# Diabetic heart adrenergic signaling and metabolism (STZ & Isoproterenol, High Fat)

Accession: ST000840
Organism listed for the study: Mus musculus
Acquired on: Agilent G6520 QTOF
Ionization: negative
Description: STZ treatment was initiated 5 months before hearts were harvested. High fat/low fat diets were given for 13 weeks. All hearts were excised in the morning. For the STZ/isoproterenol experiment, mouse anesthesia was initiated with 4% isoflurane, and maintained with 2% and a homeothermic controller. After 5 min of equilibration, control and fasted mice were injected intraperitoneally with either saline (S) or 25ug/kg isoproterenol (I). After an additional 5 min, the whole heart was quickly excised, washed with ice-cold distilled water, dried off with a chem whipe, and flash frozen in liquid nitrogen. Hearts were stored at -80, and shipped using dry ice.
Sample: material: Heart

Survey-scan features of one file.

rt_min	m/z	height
28.87	198.955	1.7e3
28.99	291.085	1.9e3
29.02	176.899	2.1e3
29.10	210.932	1.7e3
29.12	289.059	1.6e3
29.23	233.043	1.3e3
29.27	233.927	1.5e3
29.30	329.289	5.5e3
29.30	265.149	2.1e3
29.38	389.310	3.7e3
29.50	330.292	1.6e3
29.55	247.050	1.4e3
29.65	196.906	1.5e3
29.70	647.466	1.4e3
29.80	788.544	1.5e3
29.81	291.087	2.4e3
29.83	233.047	1.6e3
29.85	232.998	1.4e3
29.86	257.924	1.7e3
29.90	793.310	1.6e3
29.90	233.041	1.3e3
29.98	829.285	2.0e3
30.05	176.898	1.7e3
30.08	723.497	1.8e3
30.08	247.051	1.3e3
30.21	247.047	1.3e3
30.23	289.061	1.6e3
30.36	247.051	1.3e3
30.53	257.926	1.5e3
30.53	210.933	1.4e3
30.68	247.050	1.6e3
30.81	176.901	1.4e3
30.84	263.007	1.4e3
30.91	699.496	1.7e3
30.93	699.492	1.3e3
31.03	233.045	1.6e3
31.11	289.060	1.5e3
31.26	868.606	1.3e3
31.36	247.047	1.7e3
31.37	291.085	1.8e3
31.37	275.108	1.5e3
31.41	198.955	1.5e3
31.41	248.974	1.4e3
31.44	259.922	1.3e3
31.64	232.999	1.5e3
31.79	406.159	1.3e3
31.82	176.898	2.0e3
31.82	232.997	1.3e3
31.89	248.974	1.4e3
31.92	845.609	1.3e3
32.04	247.049	1.6e3
32.09	289.060	1.5e3
32.15	291.087	2.3e3
32.30	247.050	1.8e3
32.38	233.044	1.6e3
32.47	233.000	1.5e3
32.63	291.087	2.1e3
32.68	257.924	1.3e3
32.72	959.975	1.6e3
32.75	723.503	1.3e3
32.77	233.046	1.6e3
32.77	247.048	1.6e3
32.90	285.099	1.4e3
32.90	699.496	1.3e3
32.97	289.060	1.4e3
32.98	248.973	1.3e3
33.08	325.025	1.6e3
33.10	247.048	1.7e3
33.15	248.976	1.5e3
33.28	275.107	1.3e3
33.35	443.133	1.3e3
33.58	176.895	1.4e3
33.60	211.080	2.1e3
33.81	248.973	1.4e3
33.83	233.043	1.4e3
33.91	325.027	1.3e3
34.14	285.100	1.3e3
34.37	336.899	1.3e3
34.41	233.045	1.3e3
34.42	248.974	1.3e3
